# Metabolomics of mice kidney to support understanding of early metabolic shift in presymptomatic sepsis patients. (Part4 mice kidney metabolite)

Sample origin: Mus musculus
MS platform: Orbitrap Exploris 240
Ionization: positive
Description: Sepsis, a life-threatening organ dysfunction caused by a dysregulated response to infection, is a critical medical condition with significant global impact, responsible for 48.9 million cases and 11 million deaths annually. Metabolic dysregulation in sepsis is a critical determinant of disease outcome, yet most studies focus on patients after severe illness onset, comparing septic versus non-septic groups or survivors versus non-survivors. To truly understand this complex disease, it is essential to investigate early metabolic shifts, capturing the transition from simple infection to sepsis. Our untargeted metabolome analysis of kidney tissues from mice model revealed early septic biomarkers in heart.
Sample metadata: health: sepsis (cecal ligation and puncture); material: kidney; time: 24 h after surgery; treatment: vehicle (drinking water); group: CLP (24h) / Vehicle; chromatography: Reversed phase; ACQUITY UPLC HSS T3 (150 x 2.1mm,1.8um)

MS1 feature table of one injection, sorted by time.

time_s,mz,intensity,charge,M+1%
324,182.081,4.7e5,-,-
324,403.220,4.6e5,2,34
324,359.265,1.0e6,-,-
324,584.297,7.6e5,2,62
324,633.320,6.9e5,1,35
324,490.765,5.8e5,2,48
324,655.302,4.5e5,-,-
324,510.939,4.4e5,3,75
324,514.262,4.2e5,-,-
324,473.706,3.6e5,-,-
325,485.359,2.3e6,1,28
325,445.770,1.8e6,2,47
325,285.083,8.7e5,-,-
325,307.065,6.2e5,-,-
325,431.220,5.7e5,2,45
325,153.041,5.6e5,-,-
325,407.229,4.6e5,-,-
325,379.712,4.1e5,-,-
326,144.066,9.0e5,-,-
326,505.791,6.2e5,2,55
326,76.039,5.5e5,-,-
326,372.704,4.9e5,2,35
326,278.117,4.6e5,-,-
326,146.081,4.3e5,-,-
326,372.688,4.3e5,-,-
326,289.116,3.6e5,-,-
326,235.111,1.7e6,-,-
326,467.741,9.6e5,2,54
326,166.073,5.1e5,-,-
326,391.896,4.5e5,3,62
326,393.250,4.3e5,1,24
327,252.109,2.1e6,1,10
327,241.118,9.9e5,-,-
327,298.115,9.4e5,-,-
327,147.047,8.8e5,-,-
327,318.202,8.3e5,1,17
327,373.256,6.7e5,-,-
327,504.257,5.1e5,-,-
327,632.304,4.5e5,-,-
328,465.293,2.1e6,2,49
328,281.113,1.1e6,-,-
328,338.171,9.1e5,1,19
328,430.217,9.0e5,2,41
328,518.236,6.6e5,-,-
328,359.229,5.4e5,-,-
328,438.743,5.3e5,-,-
328,526.598,4.6e5,3,77
328,423.236,4.5e5,-,-
328,361.198,1.5e6,-,-
328,265.195,1.4e6,-,-
328,381.213,6.3e5,-,-
328,247.129,5.9e5,-,-
328,404.749,4.6e5,-,-
328,468.748,4.6e5,2,34
328,529.382,3.9e5,-,-
328,386.186,3.6e5,1,41
328,598.398,3.3e5,2,83
328,561.324,3.3e5,-,-
329,414.264,2.1e6,2,38
329,340.198,1.8e6,1,16
329,306.701,7.4e5,2,29
329,315.208,4.5e5,-,-
329,546.339,4.3e5,-,-
329,279.137,3.9e5,-,-
330,501.719,1.5e6,2,39
330,393.225,1.3e6,1,11
330,331.234,9.0e5,-,-
330,320.174,8.8e5,-,-
330,252.159,6.2e5,1,13
330,290.160,5.5e5,-,-
330,372.170,4.6e5,-,-
330,422.240,4.4e5,-,-
330,401.287,4.1e5,-,-
330,612.305,4.0e5,-,-
330,451.267,4.0e5,-,-
330,332.171,3.9e5,-,-
330,444.318,3.5e5,-,-
330,534.618,3.5e5,-,-
330,288.192,1.2e6,-,-
330,433.752,1.1e6,2,54
330,354.115,8.5e5,-,-
330,310.140,7.9e5,-,-
330,541.310,7.1e5,-,-
330,267.098,6.7e5,-,-
330,133.061,6.7e5,-,-
330,290.171,6.5e5,-,-
330,434.280,6.1e5,2,46
330,375.716,5.9e5,2,28
330,309.691,5.6e5,2,31
330,439.242,5.2e5,2,42
330,158.100,4.4e5,-,-
330,172.097,4.3e5,-,-
330,296.122,3.9e5,-,-
330,388.726,3.6e5,-,-
330,199.144,3.6e5,-,-
330,494.303,3.5e5,-,-
330,594.821,3.3e5,-,-
331,219.134,2.3e6,-,-
331,231.134,2.1e6,1,12
331,157.110,2.0e6,-,-
331,543.799,1.9e6,2,59
331,274.061,1.0e6,-,-
331,156.104,9.1e5,-,-
331,430.278,8.9e5,-,-
331,387.272,8.2e5,-,-
331,137.087,7.6e5,-,-
331,401.185,7.5e5,-,-
331,474.257,7.4e5,2,60
331,594.770,7.3e5,2,47
331,303.166,6.6e5,-,-
331,456.293,5.3e5,-,-
331,402.271,4.9e5,-,-
331,325.148,4.9e5,-,-
331,370.209,4.4e5,-,-
331,175.134,4.1e5,-,-
331,530.946,3.7e5,3,100
331,184.061,3.5e5,-,-
331,457.314,3.5e5,2,59
332,265.079,2.3e6,-,-
332,127.050,1.6e6,-,-
332,298.137,9.1e5,-,-
332,187.108,8.7e5,-,-
332,502.262,8.0e5,-,-
332,357.213,6.1e5,1,14
332,126.118,5.5e5,-,-
332,545.286,4.8e5,1,34
332,276.155,1.5e6,1,10
332,104.053,1.5e6,-,-
332,521.252,1.3e6,2,56
332,302.160,8.9e5,-,-
332,509.315,6.3e5,3,86
332,182.092,6.1e5,-,-
332,390.188,5.8e5,-,-
332,317.113,4.4e5,-,-
332,579.764,3.7e5,2,59
332,719.422,3.7e5,-,-
332,409.208,3.5e5,-,-
332,501.761,3.4e5,-,-
333,307.709,2.3e6,2,28
333,251.106,1.8e6,-,-
333,474.304,1.4e6,1,19
333,171.113,1.1e6,-,-
333,389.251,7.1e5,-,-
333,134.081,6.2e5,-,-
333,450.306,5.2e5,-,-
333,403.230,3.8e5,-,-
333,209.102,3.3e5,-,-
334,421.256,1.4e6,-,-
334,317.182,1.0e6,-,-
334,418.266,9.0e5,-,-
334,389.239,7.1e5,-,-
334,549.954,6.0e5,3,68
334,407.209,5.9e5,-,-
334,331.198,4.5e5,-,-
334,339.164,3.5e5,-,-
334,542.276,3.5e5,2,65
334,393.169,3.5e5,-,-
334,601.330,3.4e5,-,-
334,131.049,2.0e6,1,11
334,385.085,1.5e6,1,18
334,266.011,1.3e6,-,-
334,375.224,1.3e6,1,17
334,347.193,9.8e5,-,-
334,584.288,9.8e5,2,60
334,103.054,9.5e5,-,-
334,487.257,8.7e5,2,54
334,604.331,8.4e5,3,88
334,572.146,8.1e5,-,-
334,445.277,8.1e5,-,-
334,349.154,7.5e5,-,-
334,354.214,6.3e5,-,-
334,714.235,6.0e5,-,-
334,502.324,5.8e5,-,-
334,331.165,5.7e5,-,-
334,534.192,5.1e5,-,-
334,342.232,4.9e5,2,36
334,369.175,4.8e5,-,-
334,107.049,3.9e5,-,-
334,549.154,3.9e5,-,-
334,405.228,3.9e5,-,-
334,167.083,3.3e5,-,-
334,395.756,3.3e5,-,-
334,656.445,3.3e5,-,-
335,246.145,1.5e6,-,-
335,271.109,9.0e5,-,-
335,247.111,7.6e5,-,-
335,150.058,7.5e5,-,-
335,594.300,5.5e5,2,63
335,268.127,4.5e5,-,-
335,460.277,3.4e5,-,-
336,555.307,1.4e6,2,58
336,361.245,8.9e5,1,16
336,418.753,7.4e5,2,50
336,410.192,6.3e5,-,-
336,329.218,5.3e5,-,-
336,185.128,5.0e5,-,-
336,393.250,4.9e5,-,-
336,361.208,4.2e5,-,-
336,384.772,4.2e5,-,-
336,473.308,4.2e5,-,-
336,483.247,4.0e5,2,71
336,436.230,3.9e5,-,-
336,657.428,3.5e5,-,-
336,608.320,2.2e6,2,66
336,643.391,2.0e6,2,74
336,417.246,1.1e6,1,19
336,429.264,6.6e5,3,101
336,541.759,5.3e5,-,-
336,300.217,5.0e5,-,-
336,322.681,4.8e5,-,-
336,458.303,4.2e5,-,-
336,343.227,4.1e5,-,-
336,624.303,4.0e5,-,-
336,645.886,3.3e5,-,-
336,451.230,3.3e5,-,-
337,288.192,2.2e6,1,16
337,421.764,7.2e5,-,-
337,282.143,7.2e5,-,-
337,434.224,6.5e5,-,-
337,345.225,5.8e5,-,-
337,672.841,5.6e5,2,72
337,213.160,5.3e5,-,-
337,451.266,4.8e5,-,-
337,232.154,4.6e5,-,-
337,456.207,4.2e5,-,-
338,283.129,2.1e6,-,-
338,631.792,1.3e6,2,67
338,409.245,1.1e6,-,-
338,242.150,8.9e5,-,-
338,225.121,6.5e5,-,-
338,318.166,5.5e5,-,-
338,517.767,5.2e5,2,53
338,524.271,4.9e5,-,-
338,565.820,4.7e5,2,57
338,316.212,1.4e6,-,-
338,290.171,1.3e6,-,-
338,512.290,9.5e5,3,82
338,489.257,9.3e5,-,-
338,132.102,8.2e5,-,-
338,381.711,6.6e5,2,48
338,221.092,6.0e5,-,-
338,157.133,5.4e5,-,-
338,334.197,5.3e5,-,-
338,312.153,5.3e5,-,-
338,423.260,4.5e5,-,-
338,344.685,3.5e5,-,-
338,530.264,3.4e5,-,-
338,767.931,3.4e5,2,97
339,302.196,2.4e6,-,-
339,275.100,1.8e6,1,12
339,399.266,1.4e6,2,48
339,136.076,1.2e6,-,-
339,446.273,4.1e5,-,-
339,385.735,3.7e5,-,-
339,332.182,3.7e5,-,-
339,340.198,3.4e5,-,-
339,391.730,3.3e5,-,-
340,487.324,1.6e6,1,26
340,427.248,9.4e5,-,-
340,499.317,7.9e5,2,55
340,619.292,7.7e5,3,88
340,637.821,6.1e5,2,62
340,324.192,4.9e5,-,-
340,466.260,3.7e5,-,-
340,318.202,3.5e5,-,-
340,286.176,2.1e6,1,15
340,549.781,1.3e6,2,58
340,89.060,1.2e6,-,-
340,133.086,1.1e6,-,-
340,319.140,1.1e6,-,-
340,303.132,8.2e5,-,-
340,217.105,8.1e5,-,-
340,565.310,6.3e5,-,-
340,461.236,5.2e5,-,-
340,501.268,4.8e5,-,-
340,177.112,4.6e5,-,-
340,665.881,4.6e5,-,-
340,182.081,4.1e5,-,-
340,409.221,3.9e5,-,-
340,346.197,3.4e5,-,-
341,241.116,1.9e6,-,-
341,401.287,1.6e6,1,18
341,359.240,1.5e6,-,-
341,189.123,9.8e5,-,-
341,317.182,8.1e5,-,-
341,389.251,7.3e5,-,-
341,173.128,6.5e5,-,-
341,501.315,6.3e5,-,-
341,274.176,5.9e5,-,-
341,430.278,5.8e5,-,-
341,317.210,5.7e5,3,55
341,201.123,5.1e5,-,-
341,558.361,4.9e5,-,-
341,475.312,4.6e5,-,-
341,382.245,4.1e5,-,-
341,143.118,4.1e5,-,-
341,354.166,3.9e5,-,-
341,514.263,3.8e5,-,-
342,627.857,1.7e6,2,69
342,356.758,1.4e6,2,40
342,377.146,1.4e6,-,-
342,529.822,1.4e6,2,56
342,494.746,1.3e6,-,-
342,292.133,1.3e6,-,-
342,444.293,1.2e6,-,-
342,659.024,1.0e6,3,103
342,346.138,9.3e5,-,-
342,480.714,8.5e5,-,-
342,494.771,7.6e5,-,-
342,494.520,6.7e5,2,51
342,399.253,6.2e5,-,-
342,331.198,4.0e5,-,-
342,750.450,3.3e5,-,-
342,418.907,2.4e6,3,70
342,252.158,1.2e6,-,-
342,402.271,8.6e5,1,22
342,418.266,7.9e5,-,-
342,537.817,6.7e5,-,-
342,503.309,6.1e5,-,-
342,322.708,6.0e5,-,-
342,347.680,5.4e5,2,64
342,608.972,5.4e5,3,117
342,537.566,4.6e5,2,63
342,325.193,4.3e5,-,-
342,694.352,3.3e5,-,-
343,466.628,8.6e5,3,69
343,817.406,7.4e5,1,38
343,334.197,6.5e5,-,-
343,305.171,4.8e5,2,31
343,407.193,4.8e5,-,-
343,552.267,4.5e5,-,-
343,535.286,3.8e5,-,-
343,609.336,3.5e5,-,-
343,255.132,3.4e5,-,-
343,419.730,3.3e5,-,-
344,546.794,2.5e6,2,53
344,72.081,1.7e6,-,-
344,398.222,1.2e6,2,40
344,571.357,1.2e6,1,28
344,371.265,1.1e6,-,-
344,225.121,1.1e6,-,-
344,286.683,8.0e5,-,-
344,430.303,5.8e5,-,-
344,104.071,5.7e5,-,-
344,444.240,4.4e5,2,52
344,336.232,4.2e5,-,-
344,576.302,3.4e5,3,66
344,503.280,3.3e5,-,-
344,268.127,1.7e6,-,-
344,340.198,1.5e6,1,17
344,603.799,1.0e6,2,71
344,229.118,1.0e6,-,-
344,317.161,8.8e5,-,-
344,519.639,6.4e5,3,70
344,275.160,5.5e5,-,-
344,312.203,5.3e5,2,25
344,228.134,4.8e5,-,-
344,228.069,4.5e5,-,-
344,505.226,4.1e5,-,-
344,448.260,4.0e5,-,-
344,279.198,3.7e5,-,-
344,427.230,3.6e5,-,-
345,714.488,2.3e6,1,39
345,384.772,2.2e6,2,49
345,585.810,1.7e6,2,63
345,380.193,1.3e6,2,36
345,421.254,1.2e6,1,13
345,623.964,1.0e6,3,78
345,535.327,9.3e5,2,61
345,589.355,8.3e5,3,122
345,702.039,7.4e5,3,92
345,256.850,5.5e5,-,-
345,601.669,5.4e5,3,102
345,442.266,5.1e5,-,-
345,615.284,4.3e5,-,-
345,308.158,3.6e5,-,-
346,474.258,2.1e6,2,48
346,552.966,1.9e6,3,81
346,298.129,1.3e6,-,-
346,494.766,7.6e5,-,-
346,558.324,6.2e5,-,-
346,638.799,5.8e5,-,-
346,505.256,5.7e5,2,71
346,280.118,5.4e5,-,-
346,457.240,3.3e5,-,-
346,359.240,1.3e6,-,-
346,405.745,1.1e6,2,36
346,504.282,1.1e6,1,26
346,279.134,1.0e6,1,18
346,430.230,9.3e5,2,49
346,590.316,7.4e5,1,45
346,560.272,5.9e5,2,66
346,334.217,5.7e5,-,-
346,361.245,5.6e5,-,-
346,304.187,5.1e5,-,-
346,538.286,4.6e5,1,53
346,542.301,4.5e5,2,61
346,283.127,4.4e5,-,-
346,459.293,3.9e5,-,-
346,359.229,3.7e5,-,-
